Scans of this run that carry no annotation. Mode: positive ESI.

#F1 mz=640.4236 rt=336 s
Ion m/z    RA %
99.1145    6
101.0655   8
115.0542   7
115.0792   7
171.1012   6
213.1132   7
223.1302   7
233.1808   6
283.2615   8
325.1955   6
387.1546   11
387.2002   14
411.3576   5
437.3353   7
469.3488   5
483.3617   5
520.1974   6
619.4633   6
625.4319   6
636.4557   6
637.2787   6
637.3973   17
637.4521   14
637.5017   23
638.3598   7
638.4441   8
638.6045   13
640.4286   100

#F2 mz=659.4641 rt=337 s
Ion m/z    RA %
102.1022   9
102.1180   8
115.0665   12
121.0489   8
141.1275   9
175.1327   11
186.1221   21
223.0866   9
246.1416   10
273.1818   19
276.1871   11
292.1095   9
293.1742   10
323.1810   10
328.3255   9
331.2199   9
367.3335   8
389.2628   9
399.1969   11
455.3604   9
616.2569   8
655.4835   9
656.3199   11
656.4166   9
656.4595   14
657.4095   41
657.4430   43
657.4879   100

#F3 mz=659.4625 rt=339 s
Ion m/z    RA %
99.0713    12
117.0898   22
157.1004   13
157.1214   20
175.1313   46
186.1220   35
213.1154   14
215.1425   40
227.1292   21
233.1724   28
235.1599   22
244.1675   22
273.1886   26
291.2226   14
305.1577   12
313.1819   13
383.2078   17
389.2536   18
401.2126   13
447.2935   14
483.3622   11
505.3390   16
518.3528   12
563.3782   14
639.4551   24
640.4463   16
656.4747   22
657.4860   100

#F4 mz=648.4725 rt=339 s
Ion m/z    RA %
108.0821   9
117.0875   19
157.1209   4
166.1270   6
175.1325   20
176.1353   3
204.1414   4
211.1008   4
233.1760   13
234.1216   3
251.1913   3
262.1940   9
278.9909   3
291.1901   6
305.1467   3
307.2122   4
309.2242   3
333.2022   3
337.1043   100
338.1159   13
349.2595   6
443.3578   3
591.3873   3
645.0981   3
645.3929   3
645.4399   14
646.4314   5
646.4868   7

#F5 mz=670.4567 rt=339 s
Ion m/z    RA %
101.0622   2
133.0857   2
173.0890   3
175.1333   3
186.1255   2
217.1050   2
239.2164   2
302.2058   2
325.2067   3
340.2098   3
360.7607   2
365.1377   6
373.3149   2
414.3755   2
421.3331   2
423.3630   4
653.4261   2
665.9977   3
666.5141   3
667.3997   3
667.4609   6
667.5019   14
667.5786   2
667.8594   2
668.4392   6
668.4767   8
668.5185   7
670.4551   100

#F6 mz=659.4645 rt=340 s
Ion m/z    RA %
81.0259    16
99.0769    17
101.0912   18
117.0882   44
157.1024   43
175.1291   35
186.1210   100
213.1093   23
215.1426   60
227.1263   44
233.1720   31
244.1673   66
273.1817   23
302.7090   17
331.2274   19
383.2047   90
389.2531   17
401.2187   93
402.2268   23
469.3531   38
470.3570   21
483.3687   34
503.3109   15
639.4516   94
640.4511   27
656.5332   16
657.4885   94
659.4634   29

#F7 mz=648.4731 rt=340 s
Ion m/z    RA %
87.0401    6
101.0916   6
108.0833   15
109.0749   3
115.0716   8
117.0868   28
137.1039   13
157.1189   3
166.1230   10
175.1309   21
195.1465   6
204.1507   18
233.1732   34
235.1598   5
251.1859   4
262.1983   7
292.2110   6
309.2241   3
320.2397   4
333.2151   4
337.1059   100
338.1156   8
349.2590   4
465.3528   5
563.4144   4
645.4820   12
646.4752   6
648.4789   6

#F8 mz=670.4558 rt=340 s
Ion m/z    RA %
117.0903   2
125.1058   2
157.1155   3
166.1261   2
177.1210   2
183.0960   2
215.0152   2
215.1479   4
241.1553   2
273.1839   2
283.1791   2
345.1583   3
365.1287   2
389.2494   2
401.2259   2
425.3757   2
441.3283   2
455.3818   2
471.1748   2
512.4152   2
621.4262   2
667.3824   3
667.4489   8
667.5046   8
667.5642   3
668.4725   4
668.5516   2
670.4540   100

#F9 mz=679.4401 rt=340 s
Ion m/z    RA %
108.0844   3
115.0705   3
165.0893   4
175.1333   5
197.0733   5
199.1423   4
219.1266   3
221.1185   3
267.1281   3
285.2859   3
337.1029   39
338.1031   4
338.1289   5
365.1357   78
366.1364   14
366.1928   5
425.3393   3
469.3582   4
505.3373   4
661.4562   4
665.4584   3
675.5050   5
676.3978   3
676.4664   5
677.3533   4
677.4404   20
677.4935   13
679.4407   100

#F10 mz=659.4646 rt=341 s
Ion m/z    RA %
81.0263    15
99.0760    18
117.0884   43
157.1001   39
175.1312   30
185.1183   17
186.1222   67
213.1110   17
214.1342   28
215.1445   43
227.1245   16
232.1649   12
233.1669   23
244.1636   39
273.1826   21
383.2031   20
389.2517   20
401.2161   26
447.2925   22
469.3491   12
483.3672   13
505.3366   28
506.3452   12
563.3777   19
621.4213   17
639.4460   22
656.4778   13
657.4972   100

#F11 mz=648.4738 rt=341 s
Ion m/z    RA %
87.0383    6
97.0621    4
99.0759    6
101.0920   5
108.0811   21
115.0708   15
117.0867   23
130.0636   3
137.1023   14
157.1243   4
166.1257   12
175.1323   26
176.1368   4
195.1441   5
204.1503   10
233.1737   20
234.1783   6
247.1705   5
291.1944   6
291.2180   7
309.2264   6
337.1051   100
338.1088   8
367.2740   3
425.3197   3
645.4385   11
646.4168   6
646.4871   4

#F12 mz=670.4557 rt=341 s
Ion m/z    RA %
157.0941   1
191.1812   1
215.0456   1
215.1451   1
273.1826   3
314.2728   1
325.2089   2
353.2273   2
360.2561   1
365.1365   2
381.1533   1
383.2362   3
387.2386   2
401.2168   1
411.3723   1
469.3609   2
659.9684   1
667.0823   1
667.3899   3
667.4582   4
667.5162   8
667.5598   4
667.9651   2
668.3994   2
668.4705   6
668.5159   4
668.6066   1
670.4566   100

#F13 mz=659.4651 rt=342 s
Ion m/z    RA %
81.0254    20
81.0640    8
99.0758    31
117.0876   35
157.0993   13
157.1184   12
173.0773   8
175.1311   20
185.1162   21
186.1225   20
214.1303   10
215.1424   37
233.1720   8
243.1565   12
244.1647   34
272.1754   10
273.1840   12
274.1890   8
313.1954   9
331.2123   9
360.2531   7
389.2591   19
447.3003   8
503.3322   8
505.3325   14
563.3783   15
656.4570   8
657.4925   100

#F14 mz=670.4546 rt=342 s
Ion m/z    RA %
127.1451   2
145.1198   5
173.1256   3
186.1224   4
191.1078   3
220.2190   2
227.1247   3
231.1146   2
244.1707   2
319.2191   2
367.1567   2
379.2508   2
390.2937   2
419.9258   2
431.6971   2
441.2613   2
481.3546   2
590.3204   3
597.4579   2
650.5020   2
666.9849   2
667.4292   6
667.4678   7
667.5164   9
668.1550   4
668.5056   11
668.5837   3
670.4539   100

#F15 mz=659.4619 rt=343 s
Ion m/z    RA %
81.0251    15
101.0901   6
115.0715   15
117.0818   6
157.1143   9
175.1303   14
185.1146   25
186.1249   19
214.1387   10
215.1431   15
229.1340   6
233.1761   15
244.1680   6
331.2086   7
365.1349   6
387.2274   6
389.2467   13
445.2730   11
447.2906   8
487.3104   5
503.3082   5
505.3513   10
507.3121   6
547.3686   10
621.4041   9
656.4772   8
657.4870   100
659.4703   28

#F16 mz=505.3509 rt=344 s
Ion m/z    RA %
91.0491    1
115.0702   1
127.1116   1
133.0915   1
145.0611   1
149.0864   1
153.0860   1
163.1431   1
165.0869   1
178.1550   1
181.0475   1
195.1073   1
198.1842   1
254.2167   1
255.1846   1
263.2387   1
283.2708   1
345.3108   1
362.3365   1
427.2460   1
427.3481   2
428.3503   1
445.2169   1
502.3519   2
503.1617   1
503.2385   1
503.3401   3
505.3496   100

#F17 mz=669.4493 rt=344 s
Ion m/z    RA %
125.0933   9
145.1201   8
169.1317   5
171.0982   7
189.1091   6
215.1479   6
227.1263   19
228.1522   5
311.2942   5
313.2767   9
325.1954   6
397.2253   26
413.2188   11
415.2303   25
483.3712   32
484.3712   13
651.4474   7
652.4432   5
653.4180   6
653.4772   18
654.4612   8
663.6528   7
666.4271   8
666.4968   6
667.4098   18
667.5093   36
667.6094   5
669.4444   100

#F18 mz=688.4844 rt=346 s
Ion m/z    RA %
81.0247    28
115.0729   26
117.0865   99
139.0715   29
157.1048   43
173.0783   47
175.1246   37
176.1356   32
186.1387   33
215.1513   37
233.1353   23
233.1802   44
244.1670   41
313.1946   35
387.3049   35
389.2581   41
443.3567   31
448.2950   26
505.3518   35
561.3639   25
563.3883   43
564.3737   28
679.4700   36
685.4412   49
685.4907   100
685.5308   64
686.4600   91
686.5151   57

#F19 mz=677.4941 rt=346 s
Ion m/z    RA %
99.0738    5
108.0832   11
115.0723   5
117.0854   15
137.1019   9
166.1252   24
175.1308   30
204.1590   11
217.1024   7
233.1753   7
262.1783   5
262.1998   9
291.2150   5
311.2974   5
337.1033   41
338.1094   12
365.1364   100
366.1415   31
367.1382   4
377.2239   4
673.4855   5
674.4304   4
674.4884   8
675.3357   5
675.4014   4
675.4659   19
675.5470   7
677.5019   7

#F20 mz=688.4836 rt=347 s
Ion m/z    RA %
81.0262    33
99.0776    35
101.0919   32
115.0709   53
117.0852   69
157.1002   51
175.1315   28
186.1229   59
215.1436   100
233.1731   26
235.1593   21
244.1617   65
291.2119   40
302.2079   53
389.2542   24
445.2725   24
447.2936   38
487.3240   26
505.3350   30
563.3780   32
621.4184   39
679.4584   23
685.4464   82
685.4957   45
686.4491   47
686.5224   23
686.9537   23
688.4854   41

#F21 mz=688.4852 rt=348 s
Ion m/z    RA %
81.0270    40
115.0712   17
117.0870   76
157.1046   35
175.1305   34
176.1317   24
186.1233   99
215.1441   75
233.1751   48
243.1610   16
244.1635   56
273.1925   24
302.2056   23
313.1983   21
331.2286   40
387.2312   20
389.2539   46
445.2773   16
447.2961   28
505.3325   24
506.3151   19
563.3737   27
621.4199   28
679.4525   24
680.4612   21
685.4787   48
686.4449   100
686.9562   62

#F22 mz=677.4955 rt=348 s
Ion m/z    RA %
99.0742    14
108.0820   21
115.0738   12
117.0864   39
137.1030   38
157.1149   7
166.1244   32
173.1138   8
175.1317   52
195.1415   7
196.1523   7
204.1535   20
215.1647   6
233.1734   34
262.1963   8
291.2143   32
291.3008   6
337.1065   60
338.1045   9
349.2593   10
365.1377   100
366.1384   17
368.2753   7
483.3594   7
674.4264   8
674.5018   10
675.4450   15
675.4784   17

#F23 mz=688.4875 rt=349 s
Ion m/z    RA %
81.0243    16
99.0756    12
115.0722   25
117.0880   51
157.1019   27
175.1326   22
177.1149   13
185.1150   17
186.1217   51
215.1449   72
233.1696   12
244.1649   38
273.1866   29
302.2131   16
302.7060   13
313.1960   10
331.2134   10
389.2502   20
445.2789   20
447.2943   21
448.2943   19
505.3314   22
563.3836   17
621.4286   18
679.4655   16
685.4841   18
686.4514   100
686.9515   38

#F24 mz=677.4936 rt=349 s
Ion m/z    RA %
79.0572    6
87.0398    6
99.0771    8
101.0922   8
108.0823   31
115.0721   12
117.0855   26
137.1047   19
157.1175   8
166.1251   23
175.1312   34
176.1311   6
195.1462   11
204.1534   25
215.1644   6
232.1290   6
233.1758   33
249.1456   7
261.1109   6
262.1950   18
291.2156   8
337.1043   56
365.1352   100
366.1384   21
367.2756   8
425.3152   5
674.4453   6
675.4768   13

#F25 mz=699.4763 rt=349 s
Ion m/z    RA %
117.0893   4
135.0770   1
198.1555   2
215.1403   2
231.1546   2
239.1196   2
244.1665   2
274.1989   2
302.7069   2
315.1674   1
322.2171   2
337.1005   3
390.2612   1
401.2498   1
413.3326   2
505.3413   3
506.3353   2
679.5742   2
688.9864   2
693.6848   1
695.9571   2
696.4850   3
696.5606   2
697.0057   4
697.4321   2
697.5074   9
697.9731   2
699.4760   100

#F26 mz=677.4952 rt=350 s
Ion m/z    RA %
87.0386    7
99.0754    8
101.0926   9
108.0814   50
115.0714   18
117.0878   40
133.0805   6
137.1029   37
157.1177   18
166.1254   47
175.1306   61
195.1479   18
204.1510   18
233.1738   38
234.1741   7
262.1935   10
291.2163   24
320.2350   9
337.1044   55
338.1036   8
349.2573   11
365.1339   100
366.1412   23
425.3068   12
674.4716   13
674.5221   8
675.4426   14
675.5256   6

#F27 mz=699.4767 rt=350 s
Ion m/z    RA %
99.0712    2
157.1023   2
177.1042   1
186.1205   3
215.1421   2
231.1709   1
273.1799   2
302.2073   2
307.2581   2
309.2830   2
331.2301   3
337.1116   1
350.1674   2
353.2251   1
438.2465   1
623.4420   1
682.4739   2
692.2921   2
692.4531   2
695.5024   2
696.4736   3
696.5351   3
696.5841   2
696.9762   3
697.4485   4
697.5168   5
697.9479   3
699.4738   100

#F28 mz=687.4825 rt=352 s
Ion m/z    RA %
115.0704   32
117.0895   36
157.1010   15
175.1301   20
185.1099   14
186.1234   20
214.1371   16
215.1441   11
227.1247   11
233.1716   14
243.1558   12
244.1662   15
245.1262   13
248.9997   10
291.2155   12
313.2010   12
351.0789   11
371.2289   14
387.2372   21
425.1360   16
445.2775   23
447.2921   17
503.3174   14
668.5024   13
684.4531   100
684.9542   76
685.4562   81
685.9540   19

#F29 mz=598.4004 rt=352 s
Ion m/z    RA %
132.0693   4
152.1077   4
156.0894   4
183.2095   5
185.1157   5
199.1248   10
243.1499   4
261.1078   5
264.1312   4
278.2560   5
311.3253   6
365.1427   7
412.3824   5
423.3607   11
511.8346   6
515.3913   19
516.3976   8
519.5664   6
541.4595   5
578.5078   5
584.4547   4
595.3421   7
595.3829   5
595.4252   4
595.4590   15
595.9073   6
596.4039   8
598.3984   100

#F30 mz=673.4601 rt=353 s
Ion m/z    RA %
87.0379    25
115.0732   17
117.0855   20
175.1296   14
187.0932   16
189.0947   11
200.1203   41
215.1429   12
229.1402   26
230.1452   11
320.6842   12
337.1052   28
345.7393   16
365.1393   30
377.2707   11
417.2240   16
420.2393   11
423.3661   12
424.3668   14
427.2228   13
563.3884   15
653.4457   14
657.4885   15
670.3474   15
670.4608   20
670.5356   21
670.9706   13
671.4707   100

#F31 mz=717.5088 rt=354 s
Ion m/z    RA %
87.0402    12
99.0650    11
101.0902   16
115.0692   18
117.0858   51
118.0889   14
175.1326   17
186.1216   45
215.1440   27
233.1711   16
244.1603   43
262.1935   21
273.1843   15
273.6947   33
291.2198   23
302.2034   16
313.1986   11
331.2079   18
371.2412   14
389.2546   11
422.2226   16
447.2911   31
505.3365   49
563.3846   14
621.4351   13
713.4261   12
714.4753   12
715.5172   100

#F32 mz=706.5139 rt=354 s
Ion m/z    RA %
79.0605    15
99.0763    31
108.0827   34
115.0702   20
117.0841   38
137.1035   18
157.1222   24
166.1220   35
175.1298   80
204.1520   42
233.1750   92
234.1809   20
249.1717   14
262.1954   35
291.2173   18
337.1063   86
347.2414   15
365.1349   100
366.1456   39
521.3823   17
541.3875   17
691.4896   18
702.4518   24
702.9576   67
703.4601   95
703.9500   16
704.4562   28
704.5292   30

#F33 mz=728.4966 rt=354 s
Ion m/z    RA %
117.0870   5
157.1220   3
166.1255   6
175.1296   4
186.1259   3
215.1380   3
221.1367   3
227.1284   4
337.1056   100
338.1099   20
339.1084   3
407.2999   3
413.2643   4
418.2892   3
447.2849   3
505.3343   3
514.8667   3
563.3787   5
724.4640   9
724.9691   24
725.4163   5
725.4686   9
725.5615   5
725.8320   3
726.4339   3
726.5295   5
726.5833   4
728.4997   81

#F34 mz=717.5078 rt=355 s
Ion m/z    RA %
99.0740    19
101.0915   24
115.0721   19
117.0866   84
157.0994   67
175.1320   97
186.1212   78
215.1418   80
216.1482   19
233.1759   86
244.1680   58
273.1920   44
302.2056   55
302.7192   27
303.2069   19
331.2274   34
387.2354   32
389.2584   34
447.2975   75
505.3374   20
561.3681   35
563.3718   46
564.3801   25
679.4654   35
714.5364   23
715.4567   22
715.5231   100
717.5128   46

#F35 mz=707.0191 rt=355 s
Ion m/z    RA %
99.0764    39
108.0819   64
115.0693   25
117.0874   77
137.1035   47
157.1176   16
166.1279   27
175.1310   100
195.1486   21
204.1539   28
233.1736   79
262.1984   27
291.2105   35
337.1016   41
338.1117   16
349.2635   16
365.1359   72
366.1379   29
407.3041   14
453.2566   15
484.3617   14
703.4561   24
703.5247   21
703.9528   21
704.4577   15
704.5271   15
705.3831   21
705.4485   50

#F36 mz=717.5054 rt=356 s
Ion m/z    RA %
81.0235    33
99.0761    23
115.0702   29
117.0873   88
157.1008   54
175.1315   70
186.1222   100
206.1375   21
215.1438   94
233.1744   40
243.1600   21
244.1640   62
273.1867   75
302.2118   31
331.2166   35
371.2419   21
389.2513   52
447.2932   71
505.3351   42
506.3274   20
563.3751   49
619.4058   26
621.4181   25
622.4383   20
677.4344   21
679.4623   51
714.5052   27
715.5242   37

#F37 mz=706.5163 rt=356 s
Ion m/z    RA %
99.0758    18
101.0932   14
108.0818   44
115.0711   26
117.0875   100
137.1013   25
157.1205   28
166.1238   70
175.1314   86
176.1323   15
195.1448   23
204.1524   57
233.1756   70
262.1946   18
291.2203   29
291.7266   14
309.2258   15
337.1029   14
365.1367   76
366.1436   21
425.3154   12
483.3484   10
702.9571   44
703.4641   44
703.5201   26
703.9590   16
704.4664   11
704.5081   16

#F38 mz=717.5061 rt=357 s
Ion m/z    RA %
81.0280    30
87.0398    21
99.0757    36
101.0917   33
115.0706   24
117.0869   100
157.1006   37
175.1298   79
185.1150   22
186.1231   96
214.1375   25
215.1445   80
233.1744   43
244.1649   96
273.1841   66
302.2066   35
331.2221   26
389.2525   68
429.2809   21
445.2752   38
447.2974   27
505.3303   27
563.3742   49
621.4074   27
621.4321   28
679.4564   31
714.5115   22
715.5296   61

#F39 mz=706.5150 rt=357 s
Ion m/z    RA %
87.0404    19
99.0742    32
101.0913   11
108.0807   49
115.0709   31
117.0868   91
137.1022   56
157.1225   17
159.1361   13
166.1251   16
175.1302   89
176.1378   11
195.1481   20
204.1519   91
224.1726   13
233.1750   100
262.1976   43
291.2143   28
320.2379   12
337.1031   16
350.2649   13
365.1389   61
366.1484   16
484.3536   12
702.9526   30
703.4787   36
703.5176   39
704.4862   14

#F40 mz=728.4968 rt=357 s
Ion m/z    RA %
87.0377    2
99.0752    2
108.0800   3
117.0849   3
137.1028   2
166.1282   2
175.1307   4
186.1213   3
206.1387   1
215.1431   2
233.1710   2
244.1630   2
273.1816   2
331.2300   2
337.1005   2
465.3756   1
505.3437   3
563.3743   2
621.4099   2
679.4606   2
724.4734   1
724.9714   5
725.5424   4
725.9766   2
726.0306   3
726.5201   3
726.5508   3
728.4949   100

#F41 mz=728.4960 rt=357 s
Ion m/z    RA %
81.0274    2
115.0727   2
117.0841   2
118.0894   2
137.1048   4
157.1191   2
166.1265   2
175.1277   3
186.1260   4
195.7991   1
214.1315   2
233.1754   3
235.1632   2
244.1617   2
253.8455   1
264.1792   2
273.1877   5
317.8919   2
389.2638   2
505.3430   1
563.3784   2
621.4358   2
724.9660   5
725.4693   4
725.5486   4
726.0348   2
726.5065   2
728.4985   100

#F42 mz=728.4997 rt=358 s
Ion m/z    RA %
115.0714   3
117.0883   6
137.1036   2
157.1011   3
157.1185   3
175.1314   6
176.1348   3
186.1228   4
217.0993   2
233.1701   3
253.8416   3
273.1808   3
389.2719   2
447.2909   4
505.3333   6
563.3810   2
647.4973   2
648.5009   2
724.7191   3
724.9747   5
725.4609   4
725.5334   8
726.0112   3
726.4817   6
726.5097   5
726.5566   5
726.9805   2
728.4985   100

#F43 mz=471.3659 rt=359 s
Ion m/z    RA %
83.0816    4
95.0812    3
127.0774   3
149.1246   3
155.1037   3
161.0944   3
170.9329   3
191.0324   3
197.1330   3
237.1462   4
265.2095   4
269.1870   3
313.2022   3
352.2196   3
353.6976   4
387.3378   3
395.3646   3
404.4254   3
407.3126   3
427.3441   3
429.3621   3
432.3827   3
435.0721   3
451.3987   3
452.8823   4
469.2859   3
469.4131   3
471.3686   100

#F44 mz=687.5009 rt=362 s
Ion m/z    RA %
108.0866   3
115.0796   4
149.1046   3
157.1248   5
177.1128   4
195.1488   3
233.1778   5
301.1445   3
371.2231   4
372.1034   3
395.3640   3
413.3773   6
429.1013   4
437.2275   3
439.3478   3
593.3846   4
595.9974   3
604.4482   3
612.4113   4
672.6162   3
684.4668   7
684.5486   3
684.6371   4
685.3240   3
685.4756   15
685.5252   19
685.5859   3
687.5037   100

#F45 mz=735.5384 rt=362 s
Ion m/z    RA %
115.0713   9
117.0896   37
145.1223   23
175.1308   37
195.1459   11
215.1400   17
233.1749   27
234.1768   14
244.1637   19
262.1952   16
267.1732   13
291.2189   11
302.2090   12
309.2247   10
337.1035   45
364.2516   14
409.2690   21
438.2906   13
438.7907   11
447.2870   18
496.3347   13
496.8246   9
554.3761   15
690.4872   12
731.5583   10
732.4720   12
733.4773   13
733.5433   100

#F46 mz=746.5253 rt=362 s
Ion m/z    RA %
101.0902   12
108.0839   12
115.0671   12
117.0897   40
157.0992   13
166.1252   13
175.1329   16
186.1223   15
195.1329   13
215.1443   39
233.1737   15
244.1628   29
273.1824   22
282.1941   14
325.2276   10
389.2566   22
448.3049   15
487.3326   18
496.8398   18
505.3329   15
563.3709   18
621.4104   16
679.4514   17
737.5106   25
743.4715   24
743.5661   99
744.5660   44
744.8394   100

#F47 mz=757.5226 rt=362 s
Ion m/z    RA %
115.0682   4
117.0872   7
137.1051   6
163.1441   4
166.1256   6
185.1171   3
227.1295   4
302.2077   7
412.3481   4
445.2370   4
447.2979   6
453.2624   4
457.3078   4
481.2391   4
498.3951   3
543.4276   3
592.4236   4
679.4679   3
737.5247   3
753.4724   4
753.5513   9
753.9753   5
754.5005   7
754.5717   7
755.0170   6
755.4843   7
755.5630   30
757.5211   100

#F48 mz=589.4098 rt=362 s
Ion m/z    RA %
97.0946    5
130.0530   4
209.0796   4
210.9548   4
220.1386   4
265.1309   5
265.2545   5
310.3163   6
405.3552   12
411.3544   5
412.3709   5
419.3052   4
421.3437   6
449.3800   7
475.8784   4
493.4350   4
495.4207   5
505.3315   4
509.3130   5
529.4559   4
570.4659   7
586.3995   6
586.4526   5
586.4886   5
587.2474   6
587.2834   7
587.3909   15
589.4094   100

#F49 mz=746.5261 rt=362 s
Ion m/z    RA %
81.0265    9
99.0759    16
115.0706   8
117.0853   17
157.0982   11
157.1202   11
175.1315   26
185.1164   8
186.1227   27
215.1437   25
216.1462   8
233.1745   15
244.1641   24
273.1867   23
291.2123   10
302.2070   21
331.7298   9
447.2923   19
505.3374   10
563.3818   11
679.4583   13
743.4713   8
743.5184   19
743.5669   28
744.4993   7
744.5201   8
744.5697   10
744.8420   100

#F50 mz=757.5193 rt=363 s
Ion m/z    RA %
115.0737   2
117.0913   2
157.1172   3
175.1326   4
186.1214   3
195.1514   3
215.1438   8
233.1718   5
244.1708   2
258.0514   2
337.1045   3
352.2996   2
383.2514   3
424.3629   2
445.2332   3
445.2658   2
563.3818   3
592.4359   2
737.5074   2
747.0258   2
753.5096   2
754.4885   3
754.5563   5
755.0161   2
755.3175   2
755.4768   3
755.5612   17
757.5167   100

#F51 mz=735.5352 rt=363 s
Ion m/z    RA %
99.0764    49
101.0890   32
108.0812   66
117.0878   67
137.1044   30
166.1252   41
175.1313   62
195.1498   22
204.1500   35
215.1400   28
233.1731   100
267.1786   16
273.1876   15
291.2208   21
302.2071   15
320.2396   32
337.1054   28
338.1185   18
371.2406   15
407.3064   19
409.2719   18
425.3074   21
467.3062   33
467.8073   17
525.8540   16
583.8932   20
719.4969   15
733.5153   38

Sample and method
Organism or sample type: Homo sapiens
Acquired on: maXis
Material: skin
Clinical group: healthy
Title: DrugMetabolism
